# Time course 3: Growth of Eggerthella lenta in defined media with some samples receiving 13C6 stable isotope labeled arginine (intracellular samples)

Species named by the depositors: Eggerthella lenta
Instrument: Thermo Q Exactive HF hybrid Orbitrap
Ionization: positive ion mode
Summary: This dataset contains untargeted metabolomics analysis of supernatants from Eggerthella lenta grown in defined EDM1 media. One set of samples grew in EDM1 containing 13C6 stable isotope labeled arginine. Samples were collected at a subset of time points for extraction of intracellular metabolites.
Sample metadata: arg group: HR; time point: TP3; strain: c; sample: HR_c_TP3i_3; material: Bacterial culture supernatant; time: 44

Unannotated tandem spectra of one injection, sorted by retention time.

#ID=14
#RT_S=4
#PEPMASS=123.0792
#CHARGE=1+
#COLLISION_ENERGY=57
#m/z (Th)  Relative intensity
53.3241  84
53.4731  72
68.7463  83
78.6233  80
82.7995  87
86.7281  73
90.2269  87
93.1499  100
96.5398  76
99.4756  87

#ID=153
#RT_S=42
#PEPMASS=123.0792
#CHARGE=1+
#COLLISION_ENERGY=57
#m/z (Th)  Relative intensity
51.9195  80
91.9332  100
101.5069  97
110.6723  84

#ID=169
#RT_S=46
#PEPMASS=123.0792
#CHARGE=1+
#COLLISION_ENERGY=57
#m/z (Th)  Relative intensity
52.5294  78
61.9803  71
62.6561  85
91.3569  100
110.7569  76

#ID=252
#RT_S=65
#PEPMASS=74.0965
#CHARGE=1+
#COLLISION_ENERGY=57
#m/z (Th)  Relative intensity
74.0965  100

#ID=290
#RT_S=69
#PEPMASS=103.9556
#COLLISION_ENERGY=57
#m/z (Th)  Relative intensity
62.9293  100

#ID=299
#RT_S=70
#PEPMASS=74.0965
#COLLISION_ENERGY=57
#m/z (Th)  Relative intensity
74.0965  100

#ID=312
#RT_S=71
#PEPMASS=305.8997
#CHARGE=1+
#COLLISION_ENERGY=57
#m/z (Th)  Relative intensity
91.0543  100
119.1620  72
151.0773  77
264.8725  81

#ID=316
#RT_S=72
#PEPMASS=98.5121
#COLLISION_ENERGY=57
#m/z (Th)  Relative intensity
55.9347  28
56.9425  100
57.9351  5
72.9372  75
90.9478  27

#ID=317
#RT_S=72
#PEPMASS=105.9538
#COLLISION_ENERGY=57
#m/z (Th)  Relative intensity
64.9274  100

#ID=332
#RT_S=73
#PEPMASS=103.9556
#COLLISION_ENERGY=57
#m/z (Th)  Relative intensity
62.9292  100

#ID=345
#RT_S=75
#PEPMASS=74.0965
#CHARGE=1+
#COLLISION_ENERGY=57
#m/z (Th)  Relative intensity
74.0965  100

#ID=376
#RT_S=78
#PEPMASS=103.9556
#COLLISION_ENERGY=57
#m/z (Th)  Relative intensity
62.9292  100

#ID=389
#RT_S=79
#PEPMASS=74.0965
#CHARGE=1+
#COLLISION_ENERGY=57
#m/z (Th)  Relative intensity
74.0965  100

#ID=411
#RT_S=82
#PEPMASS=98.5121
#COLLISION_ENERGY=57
#m/z (Th)  Relative intensity
55.9346  31
56.9425  100
57.9350  7
57.9428  3
70.0653  5
72.9372  92
90.9478  39

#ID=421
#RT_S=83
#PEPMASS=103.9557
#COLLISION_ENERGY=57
#m/z (Th)  Relative intensity
62.9293  100

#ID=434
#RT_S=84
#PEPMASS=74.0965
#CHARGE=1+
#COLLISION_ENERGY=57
#m/z (Th)  Relative intensity
74.0965  100

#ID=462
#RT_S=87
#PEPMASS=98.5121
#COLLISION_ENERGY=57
#m/z (Th)  Relative intensity
55.9347  28
56.9425  100
57.9350  6
70.0653  5
72.9372  89
90.9478  33

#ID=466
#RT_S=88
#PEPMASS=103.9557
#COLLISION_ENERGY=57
#m/z (Th)  Relative intensity
62.9292  100

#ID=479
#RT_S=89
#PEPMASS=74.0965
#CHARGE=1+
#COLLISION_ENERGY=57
#m/z (Th)  Relative intensity
74.0965  100

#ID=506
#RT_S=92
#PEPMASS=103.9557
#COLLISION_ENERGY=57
#m/z (Th)  Relative intensity
62.9293  100

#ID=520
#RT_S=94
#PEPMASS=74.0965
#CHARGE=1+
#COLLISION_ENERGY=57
#m/z (Th)  Relative intensity
74.0965  100

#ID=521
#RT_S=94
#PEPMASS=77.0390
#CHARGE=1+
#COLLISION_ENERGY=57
#m/z (Th)  Relative intensity
61.0109  29
62.0187  8
62.9903  5
63.9980  100

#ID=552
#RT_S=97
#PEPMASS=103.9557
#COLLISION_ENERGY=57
#m/z (Th)  Relative intensity
62.9293  100

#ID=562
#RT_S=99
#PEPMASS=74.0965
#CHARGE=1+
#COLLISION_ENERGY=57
#m/z (Th)  Relative intensity
74.0965  100

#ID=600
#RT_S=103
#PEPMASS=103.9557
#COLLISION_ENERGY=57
#m/z (Th)  Relative intensity
62.9293  100

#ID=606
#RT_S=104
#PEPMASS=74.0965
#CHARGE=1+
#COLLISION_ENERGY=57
#m/z (Th)  Relative intensity
74.0965  100

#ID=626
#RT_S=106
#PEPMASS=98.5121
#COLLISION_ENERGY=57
#m/z (Th)  Relative intensity
55.9347  34
56.9425  100
57.9351  8
70.0652  4
72.9372  86
90.9478  31

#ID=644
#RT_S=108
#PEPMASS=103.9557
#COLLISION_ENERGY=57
#m/z (Th)  Relative intensity
62.9292  100

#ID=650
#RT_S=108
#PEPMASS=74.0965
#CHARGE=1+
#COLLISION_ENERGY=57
#m/z (Th)  Relative intensity
74.0965  100

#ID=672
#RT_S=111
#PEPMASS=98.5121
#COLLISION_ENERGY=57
#m/z (Th)  Relative intensity
55.9347  27
56.9425  100
57.9350  7
70.0652  4
72.9372  94
90.9478  39

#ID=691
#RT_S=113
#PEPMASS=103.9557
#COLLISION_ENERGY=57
#m/z (Th)  Relative intensity
62.9292  100

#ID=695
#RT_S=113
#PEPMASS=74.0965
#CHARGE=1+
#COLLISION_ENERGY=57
#m/z (Th)  Relative intensity
74.0965  100

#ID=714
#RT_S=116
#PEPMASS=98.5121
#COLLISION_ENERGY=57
#m/z (Th)  Relative intensity
55.9347  29
56.9425  100
57.9350  7
70.0653  4
72.9373  91
90.9478  35

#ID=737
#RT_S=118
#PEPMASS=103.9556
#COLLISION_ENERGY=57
#m/z (Th)  Relative intensity
62.9292  100

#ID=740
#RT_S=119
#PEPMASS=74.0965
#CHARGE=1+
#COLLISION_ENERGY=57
#m/z (Th)  Relative intensity
74.0965  100

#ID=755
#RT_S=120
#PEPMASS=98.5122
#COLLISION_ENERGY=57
#m/z (Th)  Relative intensity
55.9347  32
56.9425  100
57.9351  7
70.0654  4
72.9373  92
90.9478  35

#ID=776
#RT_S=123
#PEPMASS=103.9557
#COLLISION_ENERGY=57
#m/z (Th)  Relative intensity
62.9293  100

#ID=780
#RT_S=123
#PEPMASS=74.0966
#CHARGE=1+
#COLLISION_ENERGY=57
#m/z (Th)  Relative intensity
74.0966  100

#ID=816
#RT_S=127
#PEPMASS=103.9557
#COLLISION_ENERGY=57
#m/z (Th)  Relative intensity
62.9293  100

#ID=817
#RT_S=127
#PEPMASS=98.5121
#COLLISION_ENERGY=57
#m/z (Th)  Relative intensity
55.9347  33
56.9425  100
57.9351  7
57.9429  3
70.0653  4
72.9372  94
73.9377  3
90.9478  38

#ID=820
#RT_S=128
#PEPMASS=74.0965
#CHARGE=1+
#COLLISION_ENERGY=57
#m/z (Th)  Relative intensity
74.0602  1
74.0965  100

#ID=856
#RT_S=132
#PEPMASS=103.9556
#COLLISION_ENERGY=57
#m/z (Th)  Relative intensity
62.9293  100

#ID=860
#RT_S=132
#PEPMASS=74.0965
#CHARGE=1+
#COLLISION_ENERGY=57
#m/z (Th)  Relative intensity
74.0600  1
74.0965  100

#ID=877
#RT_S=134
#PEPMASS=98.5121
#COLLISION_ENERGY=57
#m/z (Th)  Relative intensity
55.9347  31
56.9425  100
57.9350  8
70.0652  4
72.9372  100
90.9478  40

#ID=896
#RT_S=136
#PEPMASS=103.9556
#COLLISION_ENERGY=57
#m/z (Th)  Relative intensity
62.9293  100

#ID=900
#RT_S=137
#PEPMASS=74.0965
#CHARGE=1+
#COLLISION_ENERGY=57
#m/z (Th)  Relative intensity
74.0965  100

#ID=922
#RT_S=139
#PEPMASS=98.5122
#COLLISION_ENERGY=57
#m/z (Th)  Relative intensity
55.9347  31
56.9425  100
57.9351  9
70.0653  3
72.9372  99
90.9478  45

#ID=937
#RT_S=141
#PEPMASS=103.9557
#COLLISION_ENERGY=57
#m/z (Th)  Relative intensity
62.9293  100

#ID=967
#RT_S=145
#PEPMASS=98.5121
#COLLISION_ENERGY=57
#m/z (Th)  Relative intensity
55.9347  35
56.9425  94
57.9351  8
70.0654  3
72.9372  100
90.9478  51

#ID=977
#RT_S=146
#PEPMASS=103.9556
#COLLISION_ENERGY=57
#m/z (Th)  Relative intensity
62.9293  100

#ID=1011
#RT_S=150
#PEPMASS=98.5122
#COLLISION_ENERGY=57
#m/z (Th)  Relative intensity
55.9347  31
56.9425  100
57.9352  7
72.9373  90
90.9479  35

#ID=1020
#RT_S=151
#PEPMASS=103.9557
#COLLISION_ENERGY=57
#m/z (Th)  Relative intensity
62.9293  100

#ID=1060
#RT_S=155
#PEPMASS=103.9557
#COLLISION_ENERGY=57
#m/z (Th)  Relative intensity
62.9293  100

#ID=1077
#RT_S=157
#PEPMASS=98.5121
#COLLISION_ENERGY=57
#m/z (Th)  Relative intensity
55.9347  32
56.9425  100
57.9351  8
57.9429  3
72.9373  99
90.9478  36

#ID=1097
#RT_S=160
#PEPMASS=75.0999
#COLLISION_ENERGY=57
#m/z (Th)  Relative intensity
75.0999  100

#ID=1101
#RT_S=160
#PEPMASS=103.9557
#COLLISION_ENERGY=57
#m/z (Th)  Relative intensity
62.9293  100

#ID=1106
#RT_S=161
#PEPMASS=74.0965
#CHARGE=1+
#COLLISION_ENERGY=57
#m/z (Th)  Relative intensity
74.0965  100

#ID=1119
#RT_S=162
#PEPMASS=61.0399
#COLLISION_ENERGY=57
#m/z (Th)  Relative intensity
61.0399  100

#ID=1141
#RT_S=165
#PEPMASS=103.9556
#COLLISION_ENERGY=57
#m/z (Th)  Relative intensity
62.9293  100

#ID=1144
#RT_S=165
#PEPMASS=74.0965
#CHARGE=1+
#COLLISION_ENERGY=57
#m/z (Th)  Relative intensity
74.0965  100
